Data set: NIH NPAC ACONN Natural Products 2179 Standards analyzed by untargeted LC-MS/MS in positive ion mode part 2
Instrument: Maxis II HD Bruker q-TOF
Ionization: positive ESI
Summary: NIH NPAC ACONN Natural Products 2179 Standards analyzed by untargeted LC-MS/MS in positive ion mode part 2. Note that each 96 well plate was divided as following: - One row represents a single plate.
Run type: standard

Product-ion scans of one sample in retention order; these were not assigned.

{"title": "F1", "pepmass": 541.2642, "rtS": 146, "mzs": [81.068,110.069,137.060,138.056,167.035,168.039,171.081,177.059,178.132,189.054,195.030,251.152,514.257,541.270], "intensities": [97,128,289,73,740,170,96,70,83,114,161,198,75,999]}

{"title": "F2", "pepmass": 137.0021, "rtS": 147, "mzs": [76.998,77.986,86.004,86.993,87.930,95.009,95.998,97.001,102.951,104.014,107.001,109.987,116.006,125.010], "intensities": [110,224,344,884,53,999,748,65,68,410,55,55,122,99]}

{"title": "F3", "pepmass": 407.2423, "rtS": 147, "mzs": [86.096,129.070,142.079,143.082,155.085,157.101,159.117,161.096,169.100,201.126,245.152,251.146,269.159,287.166], "intensities": [484,362,856,368,507,811,378,999,357,743,840,488,515,465]}

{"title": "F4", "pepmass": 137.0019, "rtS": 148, "mzs": [72.990,77.971,77.987,85.004,86.004,86.993,87.929,87.997,95.009,95.998,97.001,104.015,116.007,125.015], "intensities": [41,69,437,44,283,589,47,137,999,794,118,399,220,58]}

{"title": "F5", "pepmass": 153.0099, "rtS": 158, "mzs": [78.995,88.991,97.007,101.013,104.992,109.012,110.017,118.014,122.973,123.004,123.977,139.001,140.981,141.987], "intensities": [405,136,999,146,77,139,212,130,87,172,97,184,102,117]}

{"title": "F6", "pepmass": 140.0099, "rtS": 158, "mzs": [76.921,78.994,81.000,88.992,92.988,97.007,98.018,99.001,106.014,117.008,118.015,122.972,124.965,125.974], "intensities": [181,329,311,293,187,999,409,436,282,174,232,429,804,389]}

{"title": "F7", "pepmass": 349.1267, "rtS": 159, "mzs": [79.054,95.050,107.049,135.045,139.077,165.054,178.056,203.068,205.081,243.102,263.087,271.097,289.109,349.127], "intensities": [132,128,105,96,131,469,76,76,145,107,318,209,93,999]}

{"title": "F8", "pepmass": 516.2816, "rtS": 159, "mzs": [120.085,145.102,209.130,252.150,326.967,337.236,365.238,383.238,400.242,401.253,418.257,419.264,499.260,516.284], "intensities": [171,133,159,189,140,164,148,131,142,248,171,361,374,999]}

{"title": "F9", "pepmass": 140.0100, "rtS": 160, "mzs": [78.998,79.017,80.993,97.010,99.002,106.009,106.992,109.938,110.006,117.019,124.965,125.020,125.969,127.954], "intensities": [832,293,243,700,999,221,157,193,172,216,148,176,302,500]}

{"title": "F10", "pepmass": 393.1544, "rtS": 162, "mzs": [81.067,91.057,105.067,135.044,149.059,161.056,179.068,180.074,209.097,213.044,229.052,289.108,290.118,307.116], "intensities": [175,196,232,341,467,908,999,198,203,222,170,232,251,248]}

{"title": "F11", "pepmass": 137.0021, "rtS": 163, "mzs": [76.998,77.989,86.003,86.992,87.930,95.009,95.998,104.015,108.010,116.006], "intensities": [77,126,203,516,53,999,943,483,44,167]}

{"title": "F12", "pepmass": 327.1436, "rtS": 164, "mzs": [79.019,81.064,92.903,93.072,121.063,133.097,155.890,168.928,170.913,173.902,188.924,193.909,248.928,257.104], "intensities": [152,199,148,151,119,105,227,107,345,565,999,114,489,132]}
